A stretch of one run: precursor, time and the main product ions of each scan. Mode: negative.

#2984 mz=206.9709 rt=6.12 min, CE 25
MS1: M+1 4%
> 118.9912: 15
> 121.0278: 3
> 161.0441: 2
> 162.9809: 100
> 206.9708: 46

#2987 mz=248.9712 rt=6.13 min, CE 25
> 112.9838: 90
> 136.9083: 3
> 180.9104: 35
> 198.9206: 3
> 248.9713: 100

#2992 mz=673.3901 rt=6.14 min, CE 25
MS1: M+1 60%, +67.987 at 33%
> 85.0276: 7
> 112.9839: 16
> 113.0227: 16
> 175.0228: 6
> 228.8709: 5
> 264.8709: 5
> 284.9809: 5
> 316.8855: 7
> 332.8576: 10
> 380.3579: 4
> 400.8404: 7
> 429.3748: 7
> 605.4028: 100
> 673.3892: 8

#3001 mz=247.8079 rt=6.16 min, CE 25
> 226.7685: 4
> 226.7936: 7
> 247.8078: 100

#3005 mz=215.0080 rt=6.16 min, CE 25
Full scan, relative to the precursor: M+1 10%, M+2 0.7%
> 214.9594: 1
> 214.9689: 1
> 215.0078: 100
> 215.0574: 1
> 215.1269: 1

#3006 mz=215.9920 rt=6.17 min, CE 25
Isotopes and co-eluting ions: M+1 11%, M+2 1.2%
> 144.0070: 2
> 215.9915: 100

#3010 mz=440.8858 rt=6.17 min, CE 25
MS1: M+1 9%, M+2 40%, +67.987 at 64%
> 158.9761: 8
> 174.9540: 83
> 304.9115: 100
> 312.8279: 5
> 371.0793: 6

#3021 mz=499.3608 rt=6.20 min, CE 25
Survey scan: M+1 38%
> 77.0132: 5
> 125.0953: 100
> 158.9762: 16
> 174.9534: 10
> 187.0956: 50
> 215.8951: 6
> 226.9631: 15
> 243.1217: 47
> 250.8953: 9
> 255.2310: 95
> 261.1332: 50
> 294.8855: 43
> 304.9121: 9
> 362.8759: 8
> 418.3264: 6
> 499.3602: 43

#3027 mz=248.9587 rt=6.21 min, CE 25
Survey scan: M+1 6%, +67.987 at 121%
> 112.9838: 100
> 136.9078: 2
> 180.9104: 37
> 198.9210: 2

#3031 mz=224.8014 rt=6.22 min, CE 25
> 77.0632: 1
> 89.0229: 1
> 110.9256: 1
> 126.9035: 7
> 173.2105: 1
> 181.1207: 1
> 181.1588: 1
> 224.8016: 100

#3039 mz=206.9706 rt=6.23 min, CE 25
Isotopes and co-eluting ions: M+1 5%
> 118.9911: 16
> 121.0279: 3
> 162.9809: 100
> 206.9707: 46

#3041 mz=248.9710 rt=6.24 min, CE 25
> 112.9838: 100
> 136.9081: 3
> 180.9104: 44
> 198.9215: 3
> 248.9713: 95

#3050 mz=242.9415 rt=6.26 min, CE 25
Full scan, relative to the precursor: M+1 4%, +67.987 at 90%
> 146.9592: 27
> 174.9542: 100

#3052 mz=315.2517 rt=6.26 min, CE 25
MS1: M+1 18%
> 112.9838: 5
> 178.8960: 2
> 178.9483: 2
> 221.0942: 1
> 246.8808: 3
> 246.9427: 4
> 287.2206: 2
> 297.2399: 2
> 315.2516: 100

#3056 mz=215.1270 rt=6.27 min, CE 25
> 214.9594: 1
> 215.0078: 100
> 215.0466: 1
> 215.0572: 1
> 215.1252: 1

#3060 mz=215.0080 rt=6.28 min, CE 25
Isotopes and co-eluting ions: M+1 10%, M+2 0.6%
> 214.9595: 1
> 214.9689: 1
> 215.0078: 100
> 215.0467: 1
> 215.0571: 1

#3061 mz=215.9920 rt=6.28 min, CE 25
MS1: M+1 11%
> 144.0069: 2
> 215.9915: 100

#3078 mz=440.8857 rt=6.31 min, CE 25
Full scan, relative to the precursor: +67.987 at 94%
> 82.0116: 5
> 158.9762: 10
> 174.9541: 88
> 183.2163: 5
> 229.7741: 7
> 304.9117: 100
> 379.2951: 6

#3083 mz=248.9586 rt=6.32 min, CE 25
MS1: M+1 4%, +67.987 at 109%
> 112.9838: 100
> 136.9077: 2
> 180.9104: 39

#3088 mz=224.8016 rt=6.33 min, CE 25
> 126.9031: 6
> 224.8015: 100

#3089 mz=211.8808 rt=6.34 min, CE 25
> 126.9031: 100
> 211.8806: 22

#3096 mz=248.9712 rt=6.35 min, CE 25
> 112.9838: 100
> 136.9079: 2
> 180.9105: 39
> 248.9713: 70

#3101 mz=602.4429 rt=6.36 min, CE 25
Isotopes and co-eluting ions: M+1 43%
> 101.9585: 4
> 227.1273: 12
> 281.7468: 4
> 350.2348: 100
> 602.4506: 66

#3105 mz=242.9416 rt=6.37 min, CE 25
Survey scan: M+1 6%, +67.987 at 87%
> 146.9592: 27
> 174.9541: 100

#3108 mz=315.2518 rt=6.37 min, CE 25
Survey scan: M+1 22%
> 112.9838: 5
> 131.0822: 1
> 141.9388: 1
> 178.8959: 2
> 178.9463: 1
> 178.9575: 2
> 246.8828: 3
> 246.9437: 4
> 283.9631: 1
> 287.2182: 2
> 297.2430: 2
> 315.2515: 100

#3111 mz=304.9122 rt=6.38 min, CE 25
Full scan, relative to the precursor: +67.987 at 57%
> 130.9813: 2
> 146.9592: 18
> 158.9767: 4
> 174.9542: 100
> 248.9206: 2
> 304.9138: 4

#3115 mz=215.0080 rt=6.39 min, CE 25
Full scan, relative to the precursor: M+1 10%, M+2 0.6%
> 214.9583: 1
> 215.0078: 100

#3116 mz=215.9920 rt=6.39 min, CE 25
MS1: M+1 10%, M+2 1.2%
> 144.0070: 2
> 215.9918: 100

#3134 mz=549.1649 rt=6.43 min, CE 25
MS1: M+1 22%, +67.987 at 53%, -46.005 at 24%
> 78.6660: 78
> 87.6465: 69
> 94.5112: 68
> 101.4734: 72
> 102.6899: 92
> 161.0433: 78
> 167.5201: 71
> 211.2854: 74
> 228.6616: 90
> 301.5476: 100

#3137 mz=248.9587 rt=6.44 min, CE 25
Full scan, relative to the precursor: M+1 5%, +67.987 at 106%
> 112.9838: 100
> 136.9078: 3
> 180.9106: 37

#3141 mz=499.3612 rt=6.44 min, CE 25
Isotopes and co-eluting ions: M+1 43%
> 97.0642: 8
> 125.0953: 72
> 158.9772: 17
> 164.9258: 9
> 169.0856: 9
> 174.9539: 17
> 187.0951: 41
> 226.9634: 11
> 229.1876: 12
> 243.1214: 36
> 250.8932: 9
> 255.2313: 100
> 255.7170: 7
> 261.1328: 48
> 269.2098: 8
> 294.8864: 47
> 362.8742: 10
> 499.3621: 35

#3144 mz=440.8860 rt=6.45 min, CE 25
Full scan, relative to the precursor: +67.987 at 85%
> 158.9772: 8
> 174.9540: 84
> 270.8363: 6
> 304.9117: 100
> 370.8961: 5

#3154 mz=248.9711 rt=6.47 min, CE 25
> 112.9838: 100
> 136.9081: 3
> 180.9105: 37
> 198.9213: 3
> 248.9713: 84

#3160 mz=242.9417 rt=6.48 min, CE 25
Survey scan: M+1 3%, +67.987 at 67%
> 146.9592: 29
> 174.9541: 100

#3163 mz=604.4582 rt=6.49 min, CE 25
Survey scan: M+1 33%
> 112.9838: 1
> 151.1107: 2
> 196.0611: 1
> 300.8161: 1
> 332.8551: 1
> 350.2347: 3
> 367.1294: 1
> 367.7631: 1
> 392.2461: 1
> 604.4585: 100

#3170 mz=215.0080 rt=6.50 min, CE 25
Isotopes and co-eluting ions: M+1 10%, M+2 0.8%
> 214.9587: 1
> 214.9686: 1
> 215.0077: 100
> 215.0464: 1
> 215.0562: 1
> 215.1270: 1

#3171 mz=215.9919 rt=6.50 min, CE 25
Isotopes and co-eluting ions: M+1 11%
> 144.0069: 2
> 215.9912: 100

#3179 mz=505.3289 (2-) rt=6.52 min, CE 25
> 80.3477: 5
> 94.6051: 5
> 97.5528: 5
> 110.9231: 5
> 118.7185: 5
> 151.9865: 5
> 164.9261: 26
> 174.9538: 21
> 231.5588: 7
> 232.9137: 24
> 268.6811: 5
> 300.9036: 27
> 301.5340: 6
> 368.8936: 13
> 459.3250: 100
> 463.2150: 5
> 524.3572: 5

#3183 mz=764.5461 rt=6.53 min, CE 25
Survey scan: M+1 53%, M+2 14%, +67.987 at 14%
> 84.9486: 3
> 112.9836: 1
> 191.1316: 1
> 368.7508: 1
> 764.5461: 100

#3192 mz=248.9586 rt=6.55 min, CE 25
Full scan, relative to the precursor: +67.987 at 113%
> 112.9838: 100
> 136.9079: 3
> 180.9105: 36
> 198.9215: 2

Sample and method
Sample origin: Mus musculus
Instrument: Thermo Q Exactive Plus Orbitrap
Method: negative mode, reversed phase C18
Genotype: LBP overexpression knock-in (LBP KI/KI)
Material: liver
Time: 16 weeks
Treatment: normal diet
Run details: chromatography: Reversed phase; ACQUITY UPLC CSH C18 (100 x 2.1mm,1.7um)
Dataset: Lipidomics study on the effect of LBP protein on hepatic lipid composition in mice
